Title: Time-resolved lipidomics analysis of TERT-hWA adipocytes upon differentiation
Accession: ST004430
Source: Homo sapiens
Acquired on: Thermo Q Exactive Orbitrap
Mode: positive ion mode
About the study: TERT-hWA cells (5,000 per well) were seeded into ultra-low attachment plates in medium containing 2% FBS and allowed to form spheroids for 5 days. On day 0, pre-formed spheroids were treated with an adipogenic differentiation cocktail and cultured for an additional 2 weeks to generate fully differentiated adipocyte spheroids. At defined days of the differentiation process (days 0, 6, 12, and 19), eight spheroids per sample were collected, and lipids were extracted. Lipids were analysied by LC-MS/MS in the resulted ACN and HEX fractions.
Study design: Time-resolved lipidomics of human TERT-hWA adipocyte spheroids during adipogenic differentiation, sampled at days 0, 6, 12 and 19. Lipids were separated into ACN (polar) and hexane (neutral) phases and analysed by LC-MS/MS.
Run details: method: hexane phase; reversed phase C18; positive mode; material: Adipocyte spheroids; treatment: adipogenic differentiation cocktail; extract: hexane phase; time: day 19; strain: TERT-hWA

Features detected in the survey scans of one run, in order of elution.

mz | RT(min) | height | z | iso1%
406.1386 | 2.20 | 9.0e4 | - | -
297.0826 | 2.20 | 8.9e4 | - | -
267.1595 | 2.20 | 5.2e4 | - | -
516.3541 | 2.20 | 3.1e4 | - | -
371.1014 | 2.20 | 2.9e4 | - | -
542.4272 | 2.20 | 2.5e4 | - | -
560.3802 | 2.20 | 2.5e4 | - | -
270.8616 | 2.20 | 1.8e4 | - | -
388.3423 | 2.20 | 1.8e4 | - | -
290.1348 | 2.25 | 2.5e4 | - | -
629.3700 | 2.25 | 2.3e4 | - | -
350.2540 | 2.25 | 1.5e4 | - | -
299.3505 | 2.25 | 1.5e4 | - | -
425.2149 | 2.29 | 1.9e5 | - | -
378.3215 | 2.29 | 1.7e5 | 1 | 19
480.3536 | 2.29 | 7.7e4 | - | -
350.2902 | 2.29 | 7.4e4 | - | -
325.2367 | 2.29 | 5.9e4 | - | -
672.4895 | 2.29 | 5.8e4 | - | -
420.2596 | 2.29 | 4.8e4 | - | -
279.1955 | 2.29 | 4.8e4 | - | -
574.4318 | 2.29 | 3.1e4 | - | -
498.4003 | 2.29 | 3.1e4 | - | -
565.3536 | 2.29 | 2.4e4 | - | -
358.7808 | 2.29 | 2.1e4 | - | -
334.2952 | 2.34 | 4.6e4 | - | -
364.8105 | 2.34 | 4.0e4 | - | -
367.2482 | 2.34 | 2.5e4 | - | -
355.2458 | 2.34 | 2.3e4 | - | -
356.9477 | 2.34 | 2.3e4 | - | -
258.2430 | 2.34 | 1.8e4 | - | -
272.1493 | 2.34 | 1.7e4 | - | -
336.2381 | 2.34 | 1.6e4 | - | -
274.2743 | 2.34 | 1.5e4 | - | -
460.7837 | 2.34 | 1.5e4 | - | -
530.4055 | 2.39 | 1.6e5 | 1 | 32
323.2217 | 2.39 | 1.0e5 | - | -
628.4634 | 2.39 | 8.2e4 | - | -
429.3190 | 2.39 | 7.6e4 | - | -
369.2640 | 2.39 | 5.3e4 | - | -
407.3369 | 2.39 | 5.2e4 | - | -
507.3303 | 2.39 | 4.9e4 | - | -
304.3002 | 2.39 | 2.5e4 | - | -
346.0097 | 2.39 | 2.2e4 | - | -
416.8649 | 2.39 | 1.4e4 | - | -
584.4375 | 2.43 | 1.3e5 | - | -
278.8935 | 2.43 | 9.1e4 | - | -
307.1906 | 2.43 | 6.4e4 | - | -
463.3032 | 2.43 | 5.6e4 | - | -
346.8804 | 2.43 | 5.4e4 | - | -
362.8533 | 2.43 | 5.0e4 | - | -
441.3201 | 2.43 | 4.3e4 | - | -
454.3743 | 2.43 | 2.5e4 | - | -
410.3480 | 2.43 | 2.4e4 | - | -
338.8489 | 2.43 | 2.2e4 | - | -
454.3284 | 2.43 | 1.8e4 | - | -
537.1666 | 2.43 | 1.8e4 | - | -
366.8075 | 2.43 | 1.6e4 | - | -
364.8504 | 2.43 | 1.6e4 | - | -
385.2927 | 2.48 | 4.5e4 | - | -
451.2748 | 2.48 | 2.5e4 | - | -
481.3570 | 2.48 | 2.4e4 | - | -
354.8218 | 2.48 | 2.4e4 | - | -
360.2083 | 2.48 | 1.8e4 | - | -
323.0555 | 2.48 | 1.8e4 | - | -
382.8374 | 2.48 | 1.7e4 | - | -
513.3877 | 2.48 | 1.7e4 | - | -
420.8249 | 2.48 | 1.6e4 | - | -
340.2485 | 2.52 | 3.0e5 | 1 | 22
319.2845 | 2.52 | 2.7e5 | 1 | 16
397.2951 | 2.52 | 2.1e5 | 1 | 22
308.2221 | 2.52 | 1.8e5 | - | -
540.4114 | 2.52 | 1.7e5 | 1 | 27
419.2772 | 2.52 | 7.0e4 | - | -
341.2665 | 2.52 | 5.8e4 | - | -
305.2525 | 2.52 | 2.8e4 | - | -
271.1539 | 2.52 | 2.6e4 | - | -
305.2688 | 2.52 | 2.1e4 | - | -
294.1701 | 2.52 | 2.0e4 | - | -
777.5761 | 2.52 | 1.8e4 | - | -
348.2746 | 2.52 | 1.8e4 | - | -
375.2507 | 2.56 | 8.9e4 | - | -
265.1802 | 2.56 | 8.4e4 | - | -
311.2214 | 2.56 | 7.4e4 | - | -
309.2045 | 2.56 | 4.9e4 | - | -
280.8905 | 2.56 | 3.2e4 | - | -
404.8391 | 2.56 | 2.8e4 | - | -
300.8224 | 2.56 | 2.3e4 | - | -
310.8511 | 2.56 | 2.3e4 | - | -
276.2618 | 2.56 | 2.1e4 | - | -
434.8528 | 2.56 | 2.0e4 | - | -
496.3850 | 2.61 | 2.6e5 | 1 | 27
732.5475 | 2.61 | 9.8e4 | 1 | 34
330.3004 | 2.61 | 5.8e4 | - | -
353.2688 | 2.61 | 5.8e4 | - | -
530.3695 | 2.61 | 4.7e4 | - | -
352.2483 | 2.61 | 3.0e4 | - | -
352.8246 | 2.61 | 3.0e4 | - | -
368.8098 | 2.61 | 1.8e4 | - | -
360.2298 | 2.66 | 2.4e5 | - | -
326.2691 | 2.66 | 2.4e5 | 1 | 20
332.2797 | 2.66 | 1.4e5 | - | -
331.2243 | 2.66 | 1.4e5 | 1 | 20
287.2219 | 2.66 | 1.3e5 | - | -
688.5212 | 2.66 | 1.2e5 | 1 | 39
444.3238 | 2.66 | 1.0e5 | - | -
415.1866 | 2.66 | 4.7e4 | - | -
285.3348 | 2.66 | 3.4e4 | - | -
570.4228 | 2.66 | 2.7e4 | - | -
278.2692 | 2.66 | 2.6e4 | - | -
452.3584 | 2.70 | 2.5e5 | 1 | 28
644.4950 | 2.70 | 1.8e5 | 1 | 32
486.3435 | 2.70 | 7.8e4 | - | -
516.3903 | 2.70 | 6.7e4 | 1 | 30
366.2641 | 2.70 | 3.2e4 | - | -
321.2059 | 2.70 | 1.8e4 | - | -
285.2427 | 2.74 | 2.9e4 | - | -
282.1915 | 2.74 | 1.7e4 | - | -
302.2692 | 2.74 | 1.6e4 | - | -
600.4688 | 2.79 | 2.2e5 | 1 | 37
442.3170 | 2.79 | 8.0e4 | - | -
658.5109 | 2.79 | 7.7e4 | 1 | 41
472.3641 | 2.79 | 7.2e4 | - | -
295.2268 | 2.79 | 4.6e4 | - | -
482.3701 | 2.79 | 4.5e4 | - | -
470.3499 | 2.79 | 3.0e4 | - | -
408.3324 | 2.83 | 2.8e5 | 1 | 24
428.3376 | 2.83 | 6.7e4 | - | -
438.3435 | 2.83 | 4.1e4 | - | -
406.8362 | 2.83 | 1.8e4 | - | -
456.3684 | 2.83 | 1.8e4 | - | -
275.2002 | 2.83 | 1.7e4 | - | -
513.3224 | 2.83 | 1.6e4 | - | -
408.2302 | 2.88 | 2.1e5 | - | -
321.2425 | 2.88 | 8.0e4 | - | -
436.3639 | 2.88 | 5.1e4 | - | -
615.4879 | 2.88 | 5.0e4 | - | -
380.1987 | 2.88 | 2.0e4 | - | -
584.1868 | 2.88 | 1.7e4 | - | -
648.4688 | 2.92 | 1.1e5 | - | -
294.8659 | 2.92 | 7.8e4 | - | -
398.2905 | 2.92 | 7.6e4 | - | -
412.3424 | 2.92 | 7.2e4 | - | -
384.3111 | 2.92 | 6.4e4 | - | -
394.3172 | 2.92 | 4.2e4 | - | -
309.2835 | 2.92 | 1.8e4 | - | -
422.8092 | 2.92 | 1.8e4 | - | -
457.2781 | 2.92 | 1.7e4 | - | -
510.4007 | 2.97 | 7.1e4 | - | -
426.3223 | 2.97 | 4.4e4 | - | -
368.2652 | 2.97 | 1.6e4 | - | -
604.4427 | 3.01 | 1.9e5 | 1 | 37
392.3373 | 3.01 | 9.0e4 | - | -
544.3852 | 3.01 | 7.4e4 | - | -
571.4616 | 3.01 | 7.3e4 | - | -
287.1545 | 3.01 | 3.4e4 | - | -
537.1670 | 3.01 | 2.0e4 | - | -
350.2906 | 3.01 | 2.0e4 | - | -
298.2378 | 3.01 | 1.9e4 | - | -
436.7976 | 3.01 | 1.6e4 | - | -
323.2218 | 3.05 | 1.3e5 | - | -
386.2905 | 3.05 | 1.2e5 | - | -
316.9390 | 3.05 | 3.2e4 | - | -
420.8120 | 3.05 | 3.1e4 | - | -
462.1472 | 3.05 | 2.2e4 | - | -
500.3589 | 3.10 | 9.3e4 | - | -
466.3745 | 3.10 | 8.7e4 | - | -
362.8660 | 3.10 | 3.5e4 | - | -
299.3505 | 3.10 | 2.8e4 | - | -
407.3360 | 3.10 | 2.7e4 | - | -
290.2773 | 3.10 | 1.9e4 | - | -
350.2541 | 3.10 | 1.6e4 | - | -
303.2319 | 3.14 | 2.8e4 | - | -
344.3161 | 3.14 | 2.8e4 | - | -
552.1960 | 3.14 | 1.9e4 | - | -
300.2780 | 3.14 | 1.9e4 | - | -
274.1650 | 3.14 | 1.8e4 | - | -
587.3666 | 3.14 | 1.7e4 | - | -
320.2797 | 3.19 | 1.3e5 | - | -
363.3106 | 3.19 | 1.2e5 | - | -
348.3110 | 3.19 | 9.1e4 | - | -
485.1131 | 3.19 | 9.0e4 | 1 | 34
530.3694 | 3.19 | 8.6e4 | - | -
329.2451 | 3.19 | 7.3e4 | - | -
445.1206 | 3.19 | 7.1e4 | 1 | 35
297.0827 | 3.19 | 5.9e4 | - | -
371.1015 | 3.19 | 5.2e4 | - | -
303.2532 | 3.19 | 4.4e4 | - | -
289.2526 | 3.19 | 3.8e4 | - | -
501.0869 | 3.19 | 2.5e4 | - | -
396.3116 | 3.19 | 2.4e4 | - | -
512.1835 | 3.19 | 2.3e4 | - | -
472.8270 | 3.19 | 1.9e4 | - | -
494.1735 | 3.19 | 1.7e4 | - | -
256.1909 | 3.19 | 1.7e4 | - | -
364.8504 | 3.19 | 1.6e4 | - | -
334.3317 | 3.23 | 1.7e5 | 1 | 22
414.8681 | 3.23 | 4.4e4 | - | -
702.5370 | 3.23 | 4.2e4 | - | -
453.3415 | 3.23 | 2.3e4 | - | -
336.2904 | 3.23 | 2.2e4 | - | -
319.2846 | 3.28 | 2.5e5 | 1 | 15
456.3326 | 3.28 | 1.1e5 | - | -
422.3481 | 3.28 | 1.0e5 | - | -
365.3459 | 3.28 | 8.3e4 | - | -
311.2560 | 3.32 | 4.3e4 | - | -
356.3163 | 3.32 | 2.6e4 | - | -
543.3410 | 3.32 | 2.3e4 | - | -
451.3255 | 3.32 | 1.9e4 | - | -
258.2431 | 3.32 | 1.8e4 | - | -
323.0554 | 3.32 | 1.5e4 | - | -
270.2066 | 3.32 | 1.4e4 | - | -
292.2849 | 3.37 | 2.9e5 | 1 | 17
300.1809 | 3.37 | 1.9e4 | - | -
412.3063 | 3.41 | 1.1e5 | - | -
408.7809 | 3.41 | 2.3e4 | - | -
264.8527 | 3.41 | 2.0e4 | - | -
271.1698 | 3.41 | 1.7e4 | - | -
282.1914 | 3.41 | 1.6e4 | - | -
378.3218 | 3.45 | 1.1e5 | - | -
420.3326 | 3.45 | 7.6e4 | - | -
500.3953 | 3.45 | 7.6e4 | - | -
466.4109 | 3.45 | 4.3e4 | - | -
398.7524 | 3.45 | 2.4e4 | - | -
324.8085 | 3.45 | 2.3e4 | - | -
440.3860 | 3.45 | 2.2e4 | - | -
322.8115 | 3.45 | 1.8e4 | - | -
256.8508 | 3.50 | 2.0e4 | - | -
324.2749 | 3.50 | 1.7e4 | - | -
293.1733 | 3.50 | 1.7e4 | - | -
257.0998 | 3.50 | 1.7e4 | - | -
291.8719 | 3.50 | 1.7e4 | - | -
329.3610 | 3.54 | 2.4e4 | - | -
360.3112 | 3.59 | 2.0e5 | 1 | 20
315.2532 | 3.59 | 1.1e5 | - | -
337.2351 | 3.59 | 5.0e4 | - | -
296.8628 | 3.59 | 2.8e4 | - | -
401.4106 | 3.59 | 2.6e4 | - | -
488.7986 | 3.59 | 2.5e4 | - | -
348.2750 | 3.59 | 1.5e4 | - | -
456.3688 | 3.63 | 9.9e4 | - | -
456.2303 | 3.63 | 8.9e4 | 1 | 31
368.2798 | 3.63 | 7.9e4 | - | -
380.2800 | 3.63 | 5.6e4 | - | -
396.3113 | 3.63 | 5.2e4 | - | -
335.2217 | 3.63 | 5.0e4 | - | -
422.2904 | 3.63 | 3.9e4 | - | -
378.9006 | 3.63 | 1.6e4 | - | -
357.2038 | 3.63 | 1.6e4 | - | -
427.2459 | 3.63 | 1.3e4 | - | -
334.2952 | 3.68 | 5.0e4 | - | -
429.2619 | 3.68 | 3.7e4 | - | -
558.8576 | 3.68 | 1.6e4 | - | -
476.3170 | 3.72 | 1.4e5 | - | -
395.3565 | 3.72 | 1.0e5 | - | -
422.3846 | 3.72 | 8.6e4 | 1 | 23
356.9097 | 3.72 | 7.5e4 | - | -
362.3266 | 3.72 | 3.4e4 | - | -
304.1759 | 3.72 | 1.6e4 | - | -
716.5528 | 3.76 | 4.7e4 | - | -
261.2216 | 3.81 | 2.6e4 | - | -
672.5264 | 3.85 | 8.9e4 | 1 | 33
682.3641 | 3.85 | 5.7e4 | - | -
272.1495 | 3.85 | 2.2e4 | - | -
338.2178 | 3.85 | 2.0e4 | - | -
294.1701 | 3.85 | 1.8e4 | - | -
412.3425 | 3.90 | 1.4e5 | - | -
446.3476 | 3.90 | 1.4e5 | - | -
288.9221 | 3.90 | 1.2e5 | - | -
460.3633 | 3.90 | 1.1e5 | - | -
488.3953 | 3.90 | 8.6e4 | - | -
450.3218 | 3.90 | 6.8e4 | - | -
452.3374 | 3.90 | 6.4e4 | - | -
430.8410 | 3.90 | 5.5e4 | - | -
348.8253 | 3.90 | 4.6e4 | - | -
307.8569 | 3.90 | 4.2e4 | - | -
498.8278 | 3.90 | 3.8e4 | - | -
311.2947 | 3.90 | 3.2e4 | - | -
392.7959 | 3.90 | 3.1e4 | - | -
352.2333 | 3.90 | 3.0e4 | - | -
283.1756 | 3.90 | 2.8e4 | - | -
746.5625 | 3.90 | 2.7e4 | - | -
350.2174 | 3.90 | 2.7e4 | - | -
307.3038 | 3.90 | 2.7e4 | - | -
253.2160 | 3.90 | 2.5e4 | - | -
268.8647 | 3.90 | 2.1e4 | - | -
368.8718 | 3.90 | 2.0e4 | - | -
390.7992 | 3.90 | 2.0e4 | - | -
283.1905 | 3.90 | 1.9e4 | - | -
363.9442 | 3.90 | 1.8e4 | - | -
292.2122 | 3.90 | 1.7e4 | - | -
378.3581 | 3.94 | 1.5e5 | 1 | 21
628.5000 | 3.94 | 1.2e5 | 1 | 36
304.8945 | 3.94 | 9.9e4 | - | -
258.9804 | 3.94 | 5.6e4 | - | -
320.2799 | 3.94 | 5.0e4 | - | -
377.3265 | 3.94 | 4.3e4 | - | -
654.3326 | 3.94 | 4.3e4 | - | -
275.2373 | 3.94 | 3.6e4 | - | -
406.7845 | 3.94 | 3.0e4 | - | -
375.0667 | 3.94 | 2.9e4 | - | -
398.3997 | 3.94 | 2.7e4 | - | -
283.2261 | 3.94 | 2.0e4 | - | -
336.2382 | 3.94 | 2.0e4 | - | -
340.2122 | 3.94 | 1.8e4 | - | -
301.2934 | 3.99 | 3.0e4 | - | -
368.2648 | 3.99 | 2.1e4 | - | -
751.3829 | 3.99 | 1.9e4 | - | -
374.2693 | 4.03 | 2.5e5 | - | -
584.4738 | 4.03 | 1.7e5 | 1 | 32
466.3748 | 4.03 | 2.4e4 | - | -
369.3844 | 4.07 | 2.7e4 | - | -
398.7525 | 4.07 | 2.1e4 | - | -
573.8497 | 4.07 | 1.9e4 | - | -
540.4477 | 4.12 | 2.6e5 | 1 | 34
667.4793 | 4.12 | 3.7e4 | - | -
389.2090 | 4.16 | 7.5e4 | - | -
645.4665 | 4.16 | 5.2e4 | - | -
356.3526 | 4.16 | 4.2e4 | - | -
332.2068 | 4.16 | 2.7e4 | - | -
378.3343 | 4.16 | 1.9e4 | - | -
316.2849 | 4.16 | 1.9e4 | - | -
623.4533 | 4.20 | 7.7e4 | 2 | 65
317.8858 | 4.20 | 1.9e4 | - | -
371.1015 | 4.25 | 1.6e5 | 1 | 28
537.1499 | 4.25 | 8.0e4 | - | -
559.1320 | 4.25 | 3.5e4 | - | -
552.7889 | 4.25 | 2.2e4 | - | -
524.4522 | 4.25 | 2.1e4 | - | -
601.4405 | 4.29 | 1.1e5 | 2 | 72
472.8270 | 4.29 | 1.7e4 | - | -
422.8092 | 4.29 | 1.6e4 | - | -
579.4272 | 4.34 | 1.1e5 | 2 | 81
358.3318 | 4.34 | 7.6e4 | - | -
506.3289 | 4.34 | 3.3e4 | - | -
335.2557 | 4.34 | 2.1e4 | - | -
557.4141 | 4.38 | 1.5e5 | 2 | 57
463.1312 | 4.38 | 1.9e4 | - | -
324.2748 | 4.38 | 1.9e4 | - | -
535.4010 | 4.43 | 1.8e5 | 2 | 51
308.2947 | 4.43 | 7.6e4 | - | -
470.2462 | 4.43 | 2.5e4 | - | -
293.1734 | 4.43 | 2.2e4 | - | -
375.8444 | 4.43 | 1.8e4 | - | -
476.2931 | 4.47 | 2.4e5 | - | -
282.2794 | 4.47 | 7.8e4 | - | -
391.3414 | 4.47 | 5.6e4 | - | -
355.2269 | 4.47 | 4.3e4 | - | -
370.3685 | 4.47 | 3.0e4 | - | -
550.8438 | 4.47 | 2.9e4 | - | -
283.2263 | 4.47 | 2.2e4 | - | -
269.1749 | 4.47 | 2.0e4 | - | -
459.2663 | 4.51 | 2.5e5 | 1 | 34
513.3880 | 4.51 | 1.8e5 | 2 | 50
356.3164 | 4.51 | 1.8e4 | - | -
392.3737 | 4.56 | 1.7e5 | 1 | 26
491.3747 | 4.56 | 1.4e5 | 2 | 51
964.7139 | 4.56 | 3.3e4 | - | -
418.8099 | 4.56 | 2.7e4 | - | -
347.3158 | 4.60 | 1.0e5 | - | -
338.2540 | 4.60 | 2.4e4 | - | -
572.8457 | 4.60 | 2.3e4 | - | -
393.2895 | 4.65 | 1.6e5 | 1 | 21
408.3109 | 4.65 | 1.3e5 | - | -
469.3617 | 4.65 | 1.3e5 | 2 | 43
385.2352 | 4.65 | 4.5e4 | - | -
480.3896 | 4.65 | 3.6e4 | - | -
498.2775 | 4.65 | 3.5e4 | - | -
920.6882 | 4.65 | 3.4e4 | - | -
460.7837 | 4.65 | 2.5e4 | - | -
294.2278 | 4.65 | 2.5e4 | - | -
447.3487 | 4.69 | 8.5e4 | 2 | 39
876.6620 | 4.69 | 4.0e4 | - | -
430.4093 | 4.69 | 3.7e4 | - | -
372.3475 | 4.69 | 2.1e4 | - | -
328.2485 | 4.69 | 1.9e4 | - | -
348.3475 | 4.74 | 1.7e5 | 1 | 22
303.2896 | 4.74 | 1.4e5 | - | -
325.2714 | 4.74 | 5.5e4 | - | -
422.3040 | 4.74 | 2.6e4 | - | -
745.0117 | 4.74 | 2.1e4 | - | -
374.2218 | 4.78 | 1.2e5 | - | -
390.1957 | 4.78 | 6.9e4 | - | -
832.6362 | 4.78 | 5.4e4 | - | -
409.3141 | 4.78 | 3.4e4 | - | -
346.0096 | 4.78 | 2.0e4 | - | -
472.3789 | 4.82 | 5.5e4 | - | -
421.2929 | 4.87 | 8.5e4 | - | -
788.6097 | 4.87 | 6.4e4 | - | -
424.8974 | 4.87 | 5.7e4 | - | -
280.1748 | 4.87 | 2.8e4 | - | -
766.5244 | 4.87 | 2.7e4 | - | -
323.1900 | 4.87 | 2.4e4 | - | -
363.2527 | 4.91 | 9.6e4 | - | -
955.4967 | 4.91 | 3.2e4 | - | -
406.3295 | 4.96 | 1.4e5 | 1 | 31
744.5835 | 4.96 | 7.1e4 | - | -
269.1747 | 4.96 | 2.7e4 | - | -
269.1364 | 4.96 | 2.3e4 | - | -
428.8392 | 4.96 | 2.2e4 | - | -
